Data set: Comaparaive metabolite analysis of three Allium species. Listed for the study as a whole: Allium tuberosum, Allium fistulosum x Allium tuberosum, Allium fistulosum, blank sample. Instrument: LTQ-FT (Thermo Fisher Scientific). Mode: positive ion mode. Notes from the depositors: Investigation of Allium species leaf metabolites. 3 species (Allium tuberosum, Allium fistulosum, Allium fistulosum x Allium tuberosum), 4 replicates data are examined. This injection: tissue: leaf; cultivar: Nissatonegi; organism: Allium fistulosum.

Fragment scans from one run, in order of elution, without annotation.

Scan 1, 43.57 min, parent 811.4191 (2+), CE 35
	665.761=0.055
	666.553=0.077
	680.098=0.488
	681.069=0.074
	722.457=0.089
	723.217=0.045
	736.589=1.000
	737.476=0.173
	788.101=0.196
	789.034=0.044
	793.747=0.079
	802.137=0.053
	994.442=0.051
	1065.494=0.076
	1164.538=0.162
	1165.570=0.101
	1221.558=0.072
	1222.591=0.052

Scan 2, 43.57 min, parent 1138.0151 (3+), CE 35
	820.150=0.159
	962.738=0.240
	997.900=0.246
	1007.014=0.190
	1040.874=0.260
	1054.168=0.313
	1055.020=0.573
	1079.743=0.154
	1080.679=0.290
	1110.377=0.226
	1111.602=0.218
	1184.789=0.248
	1185.506=0.164
	1212.999=0.308
	1286.898=0.768
	1302.370=0.417
	1368.863=0.361
	1444.073=0.232
	1444.789=0.617
	1445.546=0.152
	1461.801=0.149
	1462.713=1.000

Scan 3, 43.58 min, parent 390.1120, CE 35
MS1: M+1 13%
	125.074=0.083
	137.043=0.176
	164.147=0.171
	165.010=0.367
	250.982=0.216
	262.988=0.096
	277.318=0.087
	291.173=0.087
	298.070=0.104
	305.173=0.085
	307.996=0.981
	322.012=0.296
	345.878=0.209
	348.165=0.099
	349.298=0.094
	360.327=0.177
	362.900=0.170
	371.290=0.352
	372.195=1.000
	375.342=0.249
	376.134=0.160
	381.762=0.125

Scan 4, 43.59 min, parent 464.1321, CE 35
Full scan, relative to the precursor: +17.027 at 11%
	193.074=0.592
	194.096=0.616
	195.147=1.000
	196.118=0.164
	208.107=0.333
	209.157=0.793
	210.029=0.292
	211.128=0.146
	227.065=0.289
	254.189=0.103
	279.315=0.238
	281.272=0.100
	289.360=0.170
	372.146=0.092
	387.234=0.144
	403.468=0.181
	427.513=0.171
	431.408=0.105
	445.521=0.939
	446.480=0.461
	448.929=0.137
	454.515=0.124

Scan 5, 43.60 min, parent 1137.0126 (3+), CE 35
	926.980=0.142
	935.980=0.157
	962.617=0.240
	1008.718=0.173
	1013.286=0.144
	1034.147=0.213
	1054.833=0.223
	1079.662=1.000
	1108.991=0.161
	1119.658=0.474
	1213.677=0.386
	1286.143=0.264
	1286.954=0.298
	1368.119=0.425
	1368.849=0.359
	1378.754=0.151
	1444.054=0.983
	1444.815=0.665
	1462.262=0.190
	1462.897=0.173
	1519.236=0.271
	1550.896=0.158

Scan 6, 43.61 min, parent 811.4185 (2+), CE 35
	666.065=0.123
	680.063=0.463
	681.069=0.084
	722.658=0.108
	727.649=0.047
	736.560=1.000
	737.502=0.190
	788.082=0.186
	788.882=0.045
	793.088=0.076
	801.679=0.079
	1065.502=0.064
	1164.539=0.141
	1165.545=0.115
	1221.594=0.060

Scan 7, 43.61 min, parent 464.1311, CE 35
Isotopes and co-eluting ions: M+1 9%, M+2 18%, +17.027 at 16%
	193.028=0.174
	194.095=0.400
	195.016=1.000
	208.112=0.405
	209.143=0.828
	210.068=0.214
	211.020=0.128
	225.118=0.083
	226.959=0.090
	267.287=0.091
	324.216=0.131
	335.180=0.111
	356.054=0.123
	357.406=0.118
	379.237=0.080
	403.889=0.181
	423.169=0.080
	428.026=0.081
	445.266=0.535
	446.447=0.320
	447.320=0.084
	449.110=0.303

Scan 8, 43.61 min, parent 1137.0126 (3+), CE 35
	487.349=0.180
	660.123=0.148
	835.629=0.172
	838.410=0.134
	864.640=0.129
	866.819=0.205
	893.231=0.139
	895.330=0.094
	994.975=0.357
	1003.532=0.156
	1016.944=0.241
	1028.285=0.168
	1034.931=0.176
	1050.254=0.632
	1079.811=1.000
	1093.924=0.381
	1106.450=0.128
	1109.776=0.620
	1118.045=0.378
	1119.953=0.536
	1122.395=0.534
	1345.122=0.181

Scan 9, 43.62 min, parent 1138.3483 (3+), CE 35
	820.006=0.162
	820.960=0.097
	962.743=0.396
	998.007=0.321
	998.681=0.136
	1043.307=0.100
	1054.510=0.320
	1055.165=0.273
	1111.624=0.110
	1185.004=0.414
	1213.399=0.507
	1286.612=0.417
	1287.293=0.511
	1303.253=0.168
	1368.503=0.489
	1412.111=0.211
	1415.570=0.095
	1444.645=0.349
	1445.308=0.127
	1461.873=0.094
	1462.868=1.000
	1487.399=0.136

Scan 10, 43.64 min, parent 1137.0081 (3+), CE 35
	487.207=0.106
	999.033=0.088
	1007.263=0.111
	1046.995=0.089
	1079.523=0.808
	1080.758=0.180
	1109.663=0.147
	1110.676=0.087
	1119.432=0.504
	1184.706=0.117
	1287.134=0.263
	1368.736=0.254
	1412.243=0.114
	1444.530=1.000
	1445.165=0.174
	1453.753=0.186
	1462.639=0.578
	1500.485=0.176
	1519.535=0.214
	1560.821=0.167
	1569.983=0.126
	1979.737=0.091

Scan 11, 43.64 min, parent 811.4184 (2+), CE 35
	666.067=0.203
	680.077=0.833
	680.987=0.170
	722.640=0.209
	727.773=0.067
	736.296=0.914
	737.042=1.000
	737.956=0.068
	787.890=0.132
	788.624=0.199
	793.162=0.102
	793.953=0.075
	802.129=0.061
	994.473=0.071
	1065.548=0.153
	1066.551=0.064
	1164.493=0.259
	1165.550=0.175
	1166.577=0.050
	1221.569=0.091
	1222.635=0.061

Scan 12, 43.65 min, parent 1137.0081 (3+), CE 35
	768.536=0.190
	877.280=0.123
	879.577=0.164
	910.537=0.117
	949.531=0.095
	960.441=0.189
	962.608=0.196
	977.745=0.172
	993.825=0.260
	1006.859=0.112
	1035.714=0.199
	1056.956=0.105
	1065.571=0.262
	1079.714=1.000
	1092.533=0.139
	1105.227=0.197
	1107.756=0.219
	1119.170=0.579
	1120.002=0.105
	1286.289=0.095
	1401.668=0.188
	1756.668=0.302
